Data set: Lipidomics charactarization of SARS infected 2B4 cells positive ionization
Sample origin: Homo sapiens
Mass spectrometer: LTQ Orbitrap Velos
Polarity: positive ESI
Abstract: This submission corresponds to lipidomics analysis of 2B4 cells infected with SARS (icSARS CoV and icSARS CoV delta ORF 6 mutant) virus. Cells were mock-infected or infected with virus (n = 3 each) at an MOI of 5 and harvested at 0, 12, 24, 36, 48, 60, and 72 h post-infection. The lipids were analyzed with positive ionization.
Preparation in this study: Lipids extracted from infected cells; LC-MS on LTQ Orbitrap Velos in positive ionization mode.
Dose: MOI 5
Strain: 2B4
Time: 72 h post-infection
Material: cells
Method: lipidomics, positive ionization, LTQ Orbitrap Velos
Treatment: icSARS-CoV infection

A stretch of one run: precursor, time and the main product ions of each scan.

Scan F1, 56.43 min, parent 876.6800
184.0491: 100; 577.5834: 13; 603.6476: 7; 735.7665: 6; 817.6915: 3; 691.8445: 3

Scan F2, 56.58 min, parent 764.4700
184.0731: 100; 185.0768: 23; 186.0776: 15; 640.5993: 11; 146.9813: 5

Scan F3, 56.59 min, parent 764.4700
640.6469: 100; 408.4164: 85; 184.0142: 80; 623.5543: 61; 390.4095: 38; 579.6426: 28; 407.4803: 27; 747.6365: 25; 185.0401: 25; 322.0087: 23

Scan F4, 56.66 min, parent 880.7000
184.0128: 100; 185.0094: 28; 880.7083: 14; 863.6137: 13; 186.0316: 8; 739.6605: 4; 793.5527: 4; 579.4962: 4; 621.6540: 4; 862.6853: 4

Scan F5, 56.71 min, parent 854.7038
184.0465: 100; 836.7614: 59; 795.6881: 51; 794.6680: 51; 655.6619: 13; 713.8126: 13; 796.6801: 12; 674.7410: 11; 185.0398: 9; 811.6585: 7

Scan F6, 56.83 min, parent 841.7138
184.0023: 100; 823.7596: 33; 656.6096: 13; 717.6834: 13; 782.6612: 5; 718.6845: 4; 781.6521: 4

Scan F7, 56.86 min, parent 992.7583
668.7838: 100; 830.6772: 32; 856.6293: 12; 975.9122: 11; 974.8517: 10; 910.6876: 9; 650.7205: 7

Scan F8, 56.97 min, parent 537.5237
281.2253: 100; 225.1617: 42; 520.1733: 33; 297.2271: 32; 263.2240: 30; 155.0983: 23; 169.1059: 18; 141.0497: 18; 239.2187: 16; 519.2666: 14

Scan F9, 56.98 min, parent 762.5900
184.0329: 100; 185.0267: 21; 577.5647: 14; 621.6800: 13; 186.0466: 7

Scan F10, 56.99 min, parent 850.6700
850.6736: 100; 184.0731: 23; 146.9816: 1; 484.3251: 1

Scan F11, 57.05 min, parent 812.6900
264.2681: 100; 265.2714: 94; 184.0729: 42; 266.2744: 29; 252.2678: 21; 253.2714: 19; 282.2805: 7; 283.2837: 6; 207.9974: 4; 254.2724: 4

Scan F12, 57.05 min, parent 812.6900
632.6985: 100; 631.7047: 52; 650.7056: 47; 649.7112: 24; 627.6120: 18; 630.7059: 16; 634.7077: 11; 633.6827: 7; 648.6885: 7; 620.6965: 5

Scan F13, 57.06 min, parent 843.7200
184.0296: 100; 825.7805: 27; 185.0150: 24; 824.8055: 20; 186.0040: 6; 505.3141: 5; 718.6781: 4; 459.2810: 3; 784.6486: 3

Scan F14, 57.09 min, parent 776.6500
184.0093: 100; 392.2776: 42; 591.6082: 17; 385.2598: 15; 184.9804: 11; 635.6016: 8; 758.6089: 7; 390.2693: 7; 577.5610: 5; 652.7261: 4

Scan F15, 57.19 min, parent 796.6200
184.0005: 100; 737.5872: 75; 655.5764: 34; 616.6516: 15; 523.5577: 12; 634.6340: 7; 551.5248: 7; 736.5577: 6; 537.5046: 5; 459.3300: 5

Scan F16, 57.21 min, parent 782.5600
723.5459: 100; 184.0091: 28; 599.5699: 19; 641.6531: 13; 739.6414: 10; 420.3393: 7; 392.3114: 6; 602.6536: 5; 738.6619: 3; 509.5150: 3

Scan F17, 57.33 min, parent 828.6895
687.7203: 100; 184.0426: 50; 810.7636: 48; 648.8048: 6

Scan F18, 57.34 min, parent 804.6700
184.0062: 100; 184.9851: 21; 680.6993: 12; 186.0038: 4

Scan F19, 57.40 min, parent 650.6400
632.6979: 100; 631.7162: 21; 620.6791: 9; 633.6169: 4; 619.6660: 4; 265.2557: 3

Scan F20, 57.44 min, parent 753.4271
379.3689: 100; 736.2645: 39; 361.3579: 35; 339.9920: 18; 392.2906: 13; 393.2932: 10; 362.2972: 3; 709.6581: 3

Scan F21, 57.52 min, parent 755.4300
379.3969: 100; 738.3081: 90; 381.3996: 76; 380.4073: 51; 361.3872: 36; 695.5314: 31; 363.3817: 29; 342.0083: 19; 362.3824: 18; 696.5432: 18

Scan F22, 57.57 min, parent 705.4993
579.3586: 100; 453.2182: 84; 184.0731: 76; 705.4997: 63; 327.0775: 35; 185.0771: 4

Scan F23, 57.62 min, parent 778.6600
184.0106: 100; 392.2856: 78; 654.6615: 75; 387.2669: 33; 185.0104: 27; 637.6017: 19; 760.6078: 17; 743.6422: 12; 185.9986: 11; 655.6376: 10

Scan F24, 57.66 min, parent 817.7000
184.0150: 100; 799.7762: 22; 185.0083: 20; 798.7559: 10; 186.0022: 6; 632.6171: 3; 693.6435: 3

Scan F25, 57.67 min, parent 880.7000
184.0153: 100; 739.7314: 23; 798.7079: 21; 184.9456: 18; 821.6256: 14; 793.5295: 13; 621.5339: 11; 607.6381: 8; 579.6800: 7; 286.9883: 7

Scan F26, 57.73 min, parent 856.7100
694.7690: 100; 184.0428: 63; 185.0274: 15; 797.6745: 11; 796.7231: 9; 769.5565: 8; 813.6720: 5; 715.7031: 5; 186.0706: 3; 838.8062: 3

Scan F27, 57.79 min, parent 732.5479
183.9991: 100; 392.2834: 50; 591.5849: 15; 420.3203: 15; 714.5938: 13; 341.2708: 13; 364.2520: 11; 393.2634: 5; 369.3325: 3

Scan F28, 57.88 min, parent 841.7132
184.0444: 100; 823.7736: 30; 781.6829: 11; 656.6360: 7; 782.7093: 5

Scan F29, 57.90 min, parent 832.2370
184.0731: 100; 285.0092: 76; 299.0612: 71; 355.0695: 59; 149.0447: 55; 221.0841: 53; 281.0508: 45; 359.0278: 37; 225.0426: 31; 344.9758: 29

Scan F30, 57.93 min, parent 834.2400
184.0730: 100; 355.0694: 33; 299.0611: 22; 357.0669: 18; 356.0698: 17; 221.0839: 17; 149.0446: 16; 285.0089: 13; 281.0508: 11; 239.0947: 9

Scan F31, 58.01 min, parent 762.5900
183.9982: 100; 577.5453: 30; 184.9960: 21; 186.0104: 8; 621.6517: 7

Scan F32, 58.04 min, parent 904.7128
184.0376: 100; 845.7916: 12; 763.8105: 10; 605.7057: 9; 887.9216: 8; 592.6036: 8; 768.6892: 7; 721.7190: 6; 782.7104: 5; 184.8719: 4

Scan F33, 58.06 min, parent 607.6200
589.6678: 100; 266.2490: 23; 267.2530: 16; 588.6946: 15; 551.3647: 11; 284.2651: 5; 285.2707: 4; 341.3515: 4; 340.3484: 3

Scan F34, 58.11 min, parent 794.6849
264.2683: 100; 184.0731: 32; 252.2683: 13; 282.2788: 11

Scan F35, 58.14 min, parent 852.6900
184.0731: 100; 852.6882: 54; 425.3981: 5

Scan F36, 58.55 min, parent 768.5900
627.5859: 100; 184.0243: 48; 709.5738: 33; 725.6063: 4; 495.4426: 3; 523.4890: 3

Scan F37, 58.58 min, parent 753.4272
379.3771: 100; 361.3484: 40; 392.3141: 26; 736.4778: 26; 393.2827: 22; 735.8409: 17; 339.9912: 16; 612.7212: 7; 362.2766: 6; 364.3672: 5

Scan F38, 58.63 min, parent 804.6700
184.0259: 100; 663.6700: 44; 185.0118: 19; 605.6046: 18; 662.6840: 5; 786.5618: 5; 745.5523: 5; 185.9984: 5; 420.3491: 4; 680.7330: 3

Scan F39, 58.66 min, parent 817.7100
184.0205: 100; 185.0087: 19; 799.7567: 17; 798.7547: 13; 185.9893: 4

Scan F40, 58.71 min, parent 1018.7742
1000.6968: 100; 1001.7140: 64; 933.7511: 37; 983.5895: 23; 882.6935: 23; 1006.5421: 20; 733.9023: 19; 696.9739: 16; 676.8934: 16; 926.9378: 15

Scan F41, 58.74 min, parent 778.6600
184.0731: 100; 654.6146: 25; 185.0769: 23; 186.0776: 10; 146.9816: 4

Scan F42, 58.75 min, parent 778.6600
654.6758: 100; 392.3057: 43; 184.0292: 26; 387.3000: 20; 655.6874: 18; 743.6898: 14; 637.6172: 12; 760.6229: 10; 184.9931: 10; 778.6663: 5

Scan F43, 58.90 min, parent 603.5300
265.2192: 100; 341.2785: 50; 247.2339: 25; 529.5481: 20; 321.2303: 18; 585.4332: 14; 263.1928: 14; 319.2299: 13; 339.3440: 11; 267.2988: 9

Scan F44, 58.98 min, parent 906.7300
184.0270: 100; 770.6541: 26; 824.7675: 22; 646.5819: 19; 847.9535: 15; 838.8478: 13; 592.6459: 8; 723.8110: 7; 889.9470: 7; 821.6583: 6

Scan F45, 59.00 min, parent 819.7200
184.0093: 100; 184.9918: 26; 801.7754: 13; 185.9997: 7; 463.2349: 7; 634.6368: 7; 800.7692: 5; 760.6281: 4

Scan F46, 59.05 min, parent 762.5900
184.0399: 100; 185.0337: 23; 577.5703: 22; 186.0247: 9

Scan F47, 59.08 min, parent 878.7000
184.0200: 100; 737.7167: 36; 819.7223: 17; 579.6423: 8; 605.6202: 7; 796.6526: 7; 577.5728: 6; 695.7624: 5; 791.5533: 4; 742.6639: 4

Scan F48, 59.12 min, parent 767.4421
393.3804: 100; 626.5903: 68; 184.0174: 46; 707.5483: 39; 375.3865: 36; 750.4518: 34; 708.5596: 20; 340.0012: 15; 749.7903: 11; 642.6424: 10

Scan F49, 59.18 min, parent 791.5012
607.6381: 100; 184.0428: 87; 651.6386: 86; 436.4997: 60; 418.4866: 27; 733.5909: 19; 521.5233: 18; 435.4818: 17; 775.6347: 15; 606.6492: 14

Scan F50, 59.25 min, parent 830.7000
668.6929: 100; 184.0180: 46; 689.7047: 26; 185.0147: 8; 771.5535: 8; 812.8271: 8; 645.7010: 4

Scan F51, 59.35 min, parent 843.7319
184.0210: 100; 783.6968: 15; 825.7770: 14; 505.2545: 9; 784.6288: 6; 702.6572: 6; 459.3094: 5; 184.9880: 5; 785.6682: 4; 782.6076: 3

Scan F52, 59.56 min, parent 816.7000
183.9924: 100; 675.6766: 30; 798.7469: 13; 797.7668: 9; 184.9904: 7; 631.5906: 4; 757.5375: 3

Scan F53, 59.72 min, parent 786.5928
392.3078: 100; 184.0157: 67; 448.3763: 46; 395.3556: 35; 768.6827: 24; 420.3329: 23; 474.3967: 12; 339.2806: 8; 364.2614: 7; 367.3292: 5

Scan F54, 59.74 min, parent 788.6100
183.9935: 100; 647.6689: 75; 603.5854: 54; 393.2589: 12; 392.2970: 9; 770.6885: 8; 394.2621: 6; 449.3466: 6; 450.3619: 4; 184.9936: 4

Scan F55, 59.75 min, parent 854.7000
184.0166: 100; 713.6964: 70; 794.6876: 30; 795.6576: 20; 796.6729: 15; 692.8184: 7; 655.5623: 5; 504.3647: 5; 793.8168: 4; 185.0084: 4

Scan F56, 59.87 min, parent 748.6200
184.0115: 100; 364.2428: 28; 607.6020: 14; 385.2469: 11; 185.0073: 7; 730.5062: 6; 186.0140: 3; 563.6488: 3

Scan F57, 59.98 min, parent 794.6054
184.0384: 100; 653.6392: 56; 735.6035: 40; 614.6989: 40; 523.5540: 23; 264.2659: 22; 632.6810: 13; 521.4601: 10; 549.5289: 9; 670.7031: 8

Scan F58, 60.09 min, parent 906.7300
429.1267: 100; 184.0367: 58; 355.0691: 55; 341.0135: 26; 889.4153: 12; 281.0500: 11; 503.1649: 8; 824.8123: 7; 221.0844: 6; 620.5787: 5

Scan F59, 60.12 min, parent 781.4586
407.3908: 100; 389.3915: 39; 764.3659: 25; 339.9937: 16; 656.7096: 11; 657.7148: 6; 721.5295: 3

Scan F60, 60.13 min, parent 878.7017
819.6989: 100; 184.0184: 14; 737.8198: 4; 579.5619: 3; 605.6602: 3; 695.6948: 3

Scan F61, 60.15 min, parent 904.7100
183.9843: 100; 845.6785: 19; 763.7479: 12; 605.6058: 11; 768.5627: 9; 594.5690: 5; 887.8179: 5; 603.5643: 5; 886.7119: 4; 819.6049: 4

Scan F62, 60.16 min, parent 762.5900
184.0143: 100; 577.5732: 29; 185.0147: 24; 186.0092: 9; 621.6321: 5

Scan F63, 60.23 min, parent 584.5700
299.3129: 100; 312.2969: 84; 298.3098: 78; 313.3007: 57; 300.3161: 46; 311.2941: 46; 244.1689: 10; 404.0442: 6; 548.6232: 6; 300.8426: 6

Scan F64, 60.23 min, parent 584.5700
299.2899: 100; 312.2796: 83; 566.6309: 56; 311.3183: 55; 298.2718: 52; 300.2958: 45; 567.4592: 45; 313.2832: 39; 548.6832: 8; 524.7417: 6

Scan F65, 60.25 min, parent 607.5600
551.3651: 100; 267.2416: 88; 249.2203: 18; 266.2675: 13; 495.3149: 12; 265.2415: 11; 137.0764: 10; 589.6600: 8; 151.1004: 8; 268.2513: 5

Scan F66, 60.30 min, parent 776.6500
184.0109: 100; 392.2889: 22; 591.5589: 17; 385.2693: 8; 758.5467: 5; 185.0263: 5; 577.5476: 5; 390.2512: 5; 635.6025: 4

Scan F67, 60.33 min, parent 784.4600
408.5037: 100; 724.5856: 84; 184.0899: 80; 725.6450: 61; 390.4207: 41; 767.6124: 36; 407.4916: 27; 392.4155: 21; 600.5811: 21; 766.8986: 19

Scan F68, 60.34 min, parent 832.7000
184.0291: 100; 185.0098: 22; 691.7733: 12; 773.5809: 6; 185.9877: 4; 745.6062: 3; 561.5505: 3

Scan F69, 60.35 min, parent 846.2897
184.0731: 100; 221.0841: 77; 225.0427: 75; 149.0447: 48; 239.0945: 45; 299.0612: 37; 281.0507: 23; 167.0552: 18; 185.0767: 13; 295.1020: 6

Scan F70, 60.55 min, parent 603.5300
265.2304: 100; 252.2480: 71; 341.2952: 51; 253.2520: 30; 321.2804: 24; 247.1896: 20; 529.5806: 19; 585.5619: 13; 319.2693: 12; 266.2408: 11

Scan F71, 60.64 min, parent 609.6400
268.2998: 100; 591.6260: 70; 269.3032: 63; 340.3573: 31; 341.3603: 28; 286.3103: 17; 590.6231: 11; 287.3135: 11; 97.1012: 4

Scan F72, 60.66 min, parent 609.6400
591.6728: 100; 268.2762: 24; 590.7076: 18; 269.2862: 16; 286.2831: 6; 287.2926: 4; 340.3495: 3; 341.3588: 3

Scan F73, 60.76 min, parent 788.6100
184.0267: 100; 647.6818: 36; 603.5853: 35; 185.0034: 6

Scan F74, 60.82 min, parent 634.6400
265.2717: 100; 264.2684: 94; 266.2849: 88; 616.6379: 47; 368.3882: 37; 283.2823: 21; 282.2789: 19; 284.2954: 14; 252.2682: 12; 253.2717: 11

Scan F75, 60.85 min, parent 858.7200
183.9999: 100; 184.9972: 18; 696.7194: 14

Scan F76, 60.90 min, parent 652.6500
634.7288: 100; 633.7872: 7; 635.5424: 7; 341.3402: 5

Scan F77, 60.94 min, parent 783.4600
184.0730: 100; 146.9816: 28; 185.0765: 12; 600.5051: 12; 578.5170: 8; 577.5201: 6; 599.4924: 5; 95.0858: 4; 124.9997: 3

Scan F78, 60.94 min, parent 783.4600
723.5524: 100; 724.5834: 88; 184.0510: 20; 599.5676: 17; 600.5530: 16; 407.4229: 11; 409.5032: 10; 408.4494: 7; 766.5419: 7; 389.4505: 4

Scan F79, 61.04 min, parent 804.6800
184.0476: 100; 605.6472: 27; 663.7127: 21; 745.5867: 6; 804.6893: 5; 619.6537: 5; 185.0282: 4; 786.5819: 3

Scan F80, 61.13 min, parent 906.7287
183.9811: 100; 646.5808: 10; 847.7526: 8; 888.8257: 8; 594.5515: 6; 765.8604: 6; 605.6569: 5; 723.7673: 5; 607.6100: 4; 821.5842: 3

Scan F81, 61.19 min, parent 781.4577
407.4285: 100; 389.4158: 43; 764.3005: 32; 656.7003: 16; 721.5490: 14; 340.0206: 13; 722.5565: 12; 657.7338: 9; 640.6954: 6; 392.3483: 6

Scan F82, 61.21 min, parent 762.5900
184.0222: 100; 577.5711: 65; 621.6346: 33; 185.0794: 26; 186.0403: 10

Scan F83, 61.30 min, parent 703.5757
184.0420: 100; 685.6526: 26; 364.2682: 18; 365.2650: 17; 340.3063: 5; 339.3817: 4

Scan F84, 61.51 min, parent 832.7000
184.0081: 100; 691.7144: 30; 184.9888: 18; 690.7070: 4; 773.5768: 4

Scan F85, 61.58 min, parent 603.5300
265.2148: 100; 341.3086: 47; 529.5713: 20; 247.2003: 19; 321.2637: 18; 263.2200: 14; 319.2437: 13; 585.5802: 11; 339.2971: 10; 252.1856: 10

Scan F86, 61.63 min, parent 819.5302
463.4208: 100; 184.0261: 72; 445.4706: 47; 321.9716: 13; 802.5326: 12; 185.0331: 12; 634.6289: 12; 695.6985: 10; 759.5964: 9; 801.8122: 9

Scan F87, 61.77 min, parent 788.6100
184.0075: 100; 603.5636: 49; 647.6791: 12; 184.9472: 6; 770.5516: 3

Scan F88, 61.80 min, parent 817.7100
184.0057: 100; 799.7457: 13; 632.6111: 10; 184.9420: 6; 758.5903: 5; 676.6495: 4

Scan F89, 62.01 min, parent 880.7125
183.9985: 100; 821.7822: 21; 820.7288: 9; 739.7829: 8; 607.6351: 8; 579.5868: 8; 793.5638: 6; 594.5970: 5; 621.6012: 4; 697.6725: 3

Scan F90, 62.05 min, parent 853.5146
479.4942: 100; 836.4467: 73; 793.6501: 72; 794.6781: 45; 579.5190: 7; 184.0057: 6; 809.7314: 5; 712.6902: 5; 480.3391: 4; 551.4816: 3

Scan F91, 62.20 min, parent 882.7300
184.0100: 100; 197.0377: 72; 865.7693: 42; 622.5260: 30; 823.6429: 25; 681.7244: 24; 795.6470: 17; 287.0556: 15; 741.7144: 13; 283.0558: 12

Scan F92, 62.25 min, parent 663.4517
607.4780: 100; 644.7562: 96; 645.7563: 69; 296.3387: 31; 551.4161: 18; 268.3110: 9; 297.3415: 8; 314.3504: 6

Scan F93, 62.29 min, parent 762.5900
184.0260: 100; 577.5458: 36; 185.0240: 23; 621.6544: 16; 186.0190: 9

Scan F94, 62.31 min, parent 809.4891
435.4816: 100; 417.4703: 47; 749.6005: 32; 184.0754: 23; 750.6161: 21; 792.3142: 20; 340.0153: 13; 537.5504: 10; 535.5556: 5; 549.5662: 5

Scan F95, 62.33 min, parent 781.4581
407.4195: 100; 389.3734: 45; 721.5440: 43; 722.5425: 32; 656.7250: 21; 763.8680: 21; 764.6610: 20; 657.7351: 18; 640.7396: 15; 339.9796: 14

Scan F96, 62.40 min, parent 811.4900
435.4146: 100; 437.4645: 99; 436.4510: 86; 751.5825: 80; 184.0136: 54; 417.4437: 47; 419.4463: 45; 630.6240: 42; 752.5933: 38; 418.4426: 35

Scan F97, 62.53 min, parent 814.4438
476.3969: 100; 184.0199: 80; 629.5854: 75; 392.2544: 35; 796.6997: 27; 339.2790: 17; 420.2672: 16; 423.3907: 15; 797.6840: 13; 795.7614: 12

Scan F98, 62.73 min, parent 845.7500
184.0257: 100; 827.7512: 19; 660.6757: 13; 704.7363: 9; 184.9879: 7; 507.3427: 7; 826.7883: 4; 459.2829: 4; 721.8078: 3; 585.6509: 3

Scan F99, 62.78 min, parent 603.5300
265.2444: 100; 341.3079: 58; 321.2815: 22; 529.5400: 20; 247.2299: 20; 585.6659: 15; 263.2615: 15; 319.3020: 12; 339.3388: 10; 149.0654: 8

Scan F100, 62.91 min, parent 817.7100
184.0022: 100; 676.7198: 39; 799.7162: 19; 632.6152: 18; 759.6099: 9; 758.6364: 8; 185.0180: 7; 703.5591: 5; 800.6616: 4; 801.5988: 4

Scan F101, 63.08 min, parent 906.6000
183.9948: 100; 847.7063: 89; 646.5469: 30; 607.6576: 17; 889.0578: 14; 888.2116: 14; 846.9147: 14; 287.0170: 13; 770.6457: 12; 889.9047: 12

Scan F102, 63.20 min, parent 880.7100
183.9959: 100; 821.7630: 44; 579.5739: 35; 621.5518: 25; 607.6960: 23; 793.5280: 23; 286.9426: 17; 739.7668: 16; 837.7236: 12; 863.6362: 10

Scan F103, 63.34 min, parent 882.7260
183.9997: 100; 622.5460: 34; 795.4944: 18; 623.6445: 15; 823.7418: 12; 283.0135: 10; 286.9378: 7; 864.9838: 7; 609.6389: 7; 865.6672: 7

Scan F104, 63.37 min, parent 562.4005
544.5095: 100; 545.5436: 22; 526.4717: 13; 527.5121: 10; 280.2747: 8; 553.1898: 7; 337.2119: 6; 475.4966: 6; 512.5458: 4; 264.2413: 4

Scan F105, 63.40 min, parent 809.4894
435.4476: 100; 749.5668: 47; 417.4728: 47; 750.6336: 32; 792.4371: 22; 184.0152: 19; 684.8019: 18; 339.9780: 12; 537.5164: 10; 685.8304: 10

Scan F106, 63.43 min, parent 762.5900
184.0189: 100; 577.5653: 68; 185.0010: 25; 186.0096: 10; 621.7386: 7

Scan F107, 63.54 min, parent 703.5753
184.0194: 100; 685.6378: 20; 364.2587: 13; 365.2361: 12; 340.2811: 4

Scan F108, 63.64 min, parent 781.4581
407.4252: 100; 722.5720: 70; 510.4963: 69; 721.5498: 64; 509.5228: 50; 184.0613: 32; 763.7533: 31; 764.6403: 31; 536.5118: 30; 640.6765: 29

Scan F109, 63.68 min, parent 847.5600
184.0270: 100; 491.5315: 100; 473.5198: 69; 662.6754: 20; 184.9945: 20; 830.6713: 20; 575.5619: 18; 576.6422: 16; 321.9438: 14; 828.8377: 14

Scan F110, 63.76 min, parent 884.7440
184.0121: 100; 625.5635: 21; 282.9761: 19; 624.5386: 13; 603.5796: 9; 866.4854: 8; 797.6185: 7; 825.7800: 7; 867.7013: 6; 620.5991: 6

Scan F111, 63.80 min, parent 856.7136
184.0049: 100; 769.5919: 21; 856.7242: 8; 770.4858: 7; 537.4920: 6; 796.7487: 5; 797.6833: 5; 839.7382: 4; 838.8346: 4

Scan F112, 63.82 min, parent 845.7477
184.0212: 100; 827.7927: 19; 660.6649: 11; 507.3547: 7; 828.8349: 4; 185.0518: 4; 719.6880: 4

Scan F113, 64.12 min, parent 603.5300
265.2372: 100; 341.2937: 52; 529.5367: 21; 321.2641: 20; 585.5077: 19; 247.2117: 18; 263.1962: 14; 319.2609: 13; 149.0722: 10; 339.3593: 9

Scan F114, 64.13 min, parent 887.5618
283.0185: 100; 184.0731: 32; 605.5482: 17; 185.0764: 6; 265.0078: 4; 186.0773: 3

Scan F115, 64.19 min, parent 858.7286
184.0025: 100; 717.6931: 23; 282.9701: 19; 841.7917: 12; 599.5272: 7; 577.5761: 7; 673.5994: 7; 184.9694: 5; 771.6201: 5; 561.4988: 4

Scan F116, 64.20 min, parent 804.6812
184.0078: 100; 605.5816: 42; 533.4894: 24; 745.5987: 13; 547.4635: 12; 786.7466: 10; 619.5833: 9; 787.7155: 9; 561.4848: 6; 522.5383: 6

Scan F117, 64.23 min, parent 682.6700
664.6870: 100; 264.2683: 18; 313.3294: 14; 295.3192: 9; 369.3937: 9; 312.3247: 7; 314.3324: 6; 368.3854: 6; 294.3153: 5; 646.6840: 5

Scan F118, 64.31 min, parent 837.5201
463.4786: 100; 445.4822: 55; 652.6036: 27; 778.6694: 25; 340.0071: 12; 820.6869: 9; 777.6545: 9; 563.5396: 6; 820.0004: 5; 565.5834: 5
